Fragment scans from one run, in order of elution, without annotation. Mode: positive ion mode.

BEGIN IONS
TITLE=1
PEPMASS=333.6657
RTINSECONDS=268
98.9749 566
105.0693 399
107.0845 999
109.1024 250
133.1001 256
145.1003 366
158.9986 904
210.0272 320
226.1197 350
231.1399 545
234.0999 265
235.1276 847
244.1318 896
248.1290 262
253.1394 901
255.1097 417
256.0975 570
256.1370 265
262.1447 250
265.1343 518
278.1331 323
284.0851 305
296.1460 268
306.1034 314
310.1272 280
324.6533 405
325.1581 445
END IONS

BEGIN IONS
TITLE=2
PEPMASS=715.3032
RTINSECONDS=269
337.1161 999
338.1225 324
369.1420 643
370.1450 117
554.2454 80
END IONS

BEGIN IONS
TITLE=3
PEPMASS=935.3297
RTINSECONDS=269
412.2824 74
560.2737 35
583.2534 79
584.2565 73
706.3183 29
741.2698 149
759.2874 589
760.2899 210
761.2838 65
897.1591 31
899.3018 32
917.3033 85
918.3148 95
935.3174 999
END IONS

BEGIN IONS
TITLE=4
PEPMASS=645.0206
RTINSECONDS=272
148.1134 315
170.0821 285
343.2565 438
415.3215 576
433.3327 639
434.3232 295
451.3468 300
468.3504 315
471.3098 290
514.2826 315
629.2181 310
642.3636 285
645.0126 999
END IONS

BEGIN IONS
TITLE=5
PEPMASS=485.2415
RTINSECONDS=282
123.0804 291
137.0575 256
309.2003 492
411.2529 437
412.2543 472
468.2701 999
469.2783 256
482.2947 275
END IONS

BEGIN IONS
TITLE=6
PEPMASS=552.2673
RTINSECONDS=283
121.0631 55
175.1129 48
197.0823 79
271.2016 50
355.2597 66
379.2653 53
454.2951 999
455.2975 278
473.3011 46
549.3444 42
549.4012 453
550.3969 245
END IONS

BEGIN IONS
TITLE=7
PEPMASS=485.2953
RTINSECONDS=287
319.2427 94
337.2526 328
338.2549 91
412.2851 999
413.2870 312
414.2897 47
430.2949 297
431.2995 98
448.3074 60
470.2890 65
END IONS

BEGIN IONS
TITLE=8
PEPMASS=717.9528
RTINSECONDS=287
337.2537 163
412.2853 999
413.2865 320
430.2957 964
431.2984 269
432.3015 40
448.3055 397
449.3076 122
466.3166 510
467.3189 181
485.2897 249
485.7915 172
486.2930 59
488.2998 55
504.2645 501
505.2671 154
522.2736 86
END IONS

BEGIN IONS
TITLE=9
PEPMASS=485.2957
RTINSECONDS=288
158.0800 46
227.1423 44
319.2426 120
337.2521 393
338.2553 109
412.2844 999
413.2857 313
414.2894 60
430.2946 277
431.2973 97
448.3078 54
470.2881 90
END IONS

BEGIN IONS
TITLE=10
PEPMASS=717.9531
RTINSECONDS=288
337.2522 158
338.2510 53
412.2847 999
413.2877 336
430.2954 977
431.2991 338
448.3051 402
449.3112 151
466.3174 489
467.3177 153
468.3232 49
485.2898 328
485.7914 175
486.2898 53
488.2984 103
504.2637 531
505.2676 152
522.2738 60
END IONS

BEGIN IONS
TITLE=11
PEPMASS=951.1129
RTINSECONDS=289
430.2955 51
448.3076 56
466.3170 277
467.3198 73
483.3429 42
488.2987 999
489.3020 268
717.9437 55
718.4482 54
931.6268 128
932.6305 72
END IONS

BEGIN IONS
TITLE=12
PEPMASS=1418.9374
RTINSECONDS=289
466.3177 61
488.2991 226
931.6321 66
932.6301 50
953.6069 999
954.6110 590
955.6156 219
956.6137 41
970.5743 41
END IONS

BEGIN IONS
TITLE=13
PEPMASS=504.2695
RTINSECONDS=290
109.1011 44
126.0219 127
128.0174 61
135.1153 51
147.1174 49
159.1148 73
161.1319 75
175.1496 47
177.1264 55
187.1499 50
201.1634 116
202.1678 108
215.1794 70
321.2577 57
322.2615 125
339.2685 74
340.2712 119
383.2013 41
412.2849 104
464.2861 47
465.2851 295
466.2855 143
467.2898 48
468.2449 48
486.2579 149
487.2598 66
502.2277 127
504.2625 999
END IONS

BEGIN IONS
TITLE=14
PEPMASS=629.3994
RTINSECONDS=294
135.1187 64
199.1491 65
213.1609 62
241.1925 54
253.1951 60
255.2132 60
271.2040 49
281.2263 82
283.2435 69
343.2639 73
363.3002 97
381.3112 250
382.3182 192
397.3085 91
399.3272 999
400.3278 373
413.3166 82
414.3000 52
417.3342 462
418.3441 59
431.3108 73
432.3155 57
455.3098 48
457.9946 47
538.2509 250
539.2503 49
540.2582 66
575.3494 73
END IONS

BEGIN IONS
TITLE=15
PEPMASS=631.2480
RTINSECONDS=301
105.0697 47
118.0004 54
133.0994 63
147.1200 45
180.1068 46
241.0976 97
251.9923 40
269.0877 73
287.1000 45
307.2388 45
343.2584 47
345.1442 999
346.1504 136
347.1537 50
363.3084 41
381.3090 235
397.3062 58
400.3361 43
417.3395 53
452.2496 42
455.3156 61
456.1727 43
456.3185 47
457.3272 65
504.3715 41
557.3520 73
575.3627 79
END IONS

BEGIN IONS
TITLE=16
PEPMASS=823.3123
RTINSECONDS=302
205.0991 113
299.1355 506
301.1176 171
329.1473 112
441.1629 145
443.1822 136
475.1706 503
494.1902 163
617.1954 108
647.2671 999
648.2805 283
649.2781 100
805.2847 94
END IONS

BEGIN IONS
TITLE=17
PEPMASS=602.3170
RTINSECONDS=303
99.9859 63
273.1110 54
372.9944 57
548.2849 54
566.2790 114
596.2988 57
599.3129 87
600.2800 54
602.3088 999
END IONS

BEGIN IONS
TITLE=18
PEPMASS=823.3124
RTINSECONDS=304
231.1120 39
269.1266 35
286.1379 52
299.1389 397
300.1444 106
301.1188 76
301.1513 91
315.1338 41
330.1557 49
441.1679 126
442.1682 40
443.1843 141
459.1490 74
475.1706 400
476.1794 105
497.2265 42
515.2292 80
587.2527 41
617.1915 73
618.2246 54
622.0156 46
644.0195 46
647.2694 352
648.2723 217
649.2748 105
771.8986 41
806.3076 42
823.3032 999
END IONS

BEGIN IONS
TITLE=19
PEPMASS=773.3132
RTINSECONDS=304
297.1183 46
311.1436 89
312.1432 50
473.1584 83
539.2706 37
596.2617 36
596.3022 43
597.2674 179
598.2734 146
602.3051 35
713.3046 50
755.2893 205
756.2988 98
757.2994 92
773.3062 999
END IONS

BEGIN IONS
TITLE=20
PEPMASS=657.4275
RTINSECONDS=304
109.1004 41
165.0918 999
166.0949 58
205.1225 69
427.3509 101
438.0753 43
446.3753 51
472.1749 48
520.1726 56
585.1849 41
596.2856 95
602.3039 71
654.3233 48
655.2753 339
END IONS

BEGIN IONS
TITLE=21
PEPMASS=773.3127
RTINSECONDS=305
157.0820 79
173.0823 38
279.1167 45
297.1165 34
298.1386 32
311.1414 185
312.1400 128
456.1579 32
473.1545 85
597.2733 285
598.2701 35
713.2854 93
714.2856 50
755.2970 254
756.2996 108
773.3033 999
END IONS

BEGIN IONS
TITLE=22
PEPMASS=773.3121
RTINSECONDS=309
253.1299 10
279.1019 12
297.1210 30
311.1393 140
312.1456 22
455.1500 29
473.1587 105
474.1698 10
537.2582 22
538.2451 20
547.2424 9
555.1047 10
579.2440 11
580.2546 17
597.2715 147
598.2809 34
639.2786 22
640.2770 13
663.2845 10
693.3087 12
694.2867 9
697.2737 9
737.2874 19
738.2814 20
755.2936 185
756.2984 85
757.2903 20
773.3035 999
END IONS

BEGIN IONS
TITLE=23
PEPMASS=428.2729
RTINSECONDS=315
199.1464 53
213.1619 48
215.1796 44
245.1536 60
337.2556 55
355.2656 999
356.2666 263
357.2704 42
373.2702 70
374.2758 53
396.0764 112
411.0933 50
END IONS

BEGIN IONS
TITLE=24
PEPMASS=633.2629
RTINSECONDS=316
188.0710 64
199.0219 119
205.0984 94
217.0348 72
281.1314 54
285.1230 55
286.1312 63
287.1317 59
289.1216 120
299.0987 88
299.1389 999
300.1404 272
301.1153 109
327.1380 140
381.1466 72
383.1599 83
427.1466 146
429.1637 242
439.3140 67
455.3245 64
457.3254 164
458.3228 72
459.3460 427
515.2345 86
615.3428 91
633.2570 674
END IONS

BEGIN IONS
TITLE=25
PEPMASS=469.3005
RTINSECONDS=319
158.0806 53
175.1471 44
201.1645 104
215.1801 63
238.1434 41
252.1594 42
321.2579 68
339.2670 151
340.2729 61
414.3004 999
415.3027 268
416.3075 40
432.3093 41
452.2463 105
453.2517 41
454.2908 116
END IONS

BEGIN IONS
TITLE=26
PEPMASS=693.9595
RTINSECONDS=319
339.2692 54
414.3004 999
415.3037 266
416.3046 44
432.3113 328
433.3154 98
472.3035 144
473.3076 44
488.2705 69
506.2797 71
END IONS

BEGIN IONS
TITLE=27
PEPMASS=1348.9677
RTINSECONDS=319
414.3006 141
432.3115 511
433.3132 152
450.3216 999
451.3252 273
452.3292 43
899.6360 967
900.6393 559
901.6423 172
END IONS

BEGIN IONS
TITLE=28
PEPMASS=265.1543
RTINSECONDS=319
79.0526 135
81.0695 356
83.0852 175
93.0703 417
95.0837 185
105.0699 170
107.0847 405
109.1010 229
113.9860 999
119.0846 214
121.1009 339
130.0177 123
131.9967 614
133.1000 212
135.1164 228
145.1003 167
147.1172 242
149.1329 303
150.0068 478
159.1174 183
161.1317 444
168.0175 389
173.1316 125
175.1474 257
208.1224 121
213.1641 176
217.1257 122
254.2009 112
END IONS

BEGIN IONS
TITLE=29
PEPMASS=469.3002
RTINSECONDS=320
158.0815 51
161.1317 40
175.1481 58
201.1646 89
215.1801 45
238.1448 44
252.1597 44
321.2580 61
339.2679 175
340.2719 65
414.3007 999
415.3045 312
416.3073 44
452.2494 95
454.2929 103
END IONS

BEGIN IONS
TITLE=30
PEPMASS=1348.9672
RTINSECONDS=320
414.2993 180
432.3123 557
433.3166 155
450.3209 999
451.3233 274
452.3288 55
899.6359 998
900.6387 566
901.6418 173
END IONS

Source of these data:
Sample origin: Homo sapiens
Acquired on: maXis
Preparation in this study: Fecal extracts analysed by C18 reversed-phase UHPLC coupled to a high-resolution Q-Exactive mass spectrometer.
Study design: Untargeted metabolomics of human fecal samples from people with inflammatory bowel disease (Crohn's disease, ulcerative colitis) and healthy people, to relate metabolite profiles to disease group and severity. Runs include extraction blanks, no-injection blanks and standard mixes.
Clinical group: Crohn's disease
Material: feces
Data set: IBD Severity Part 2 Human Samples
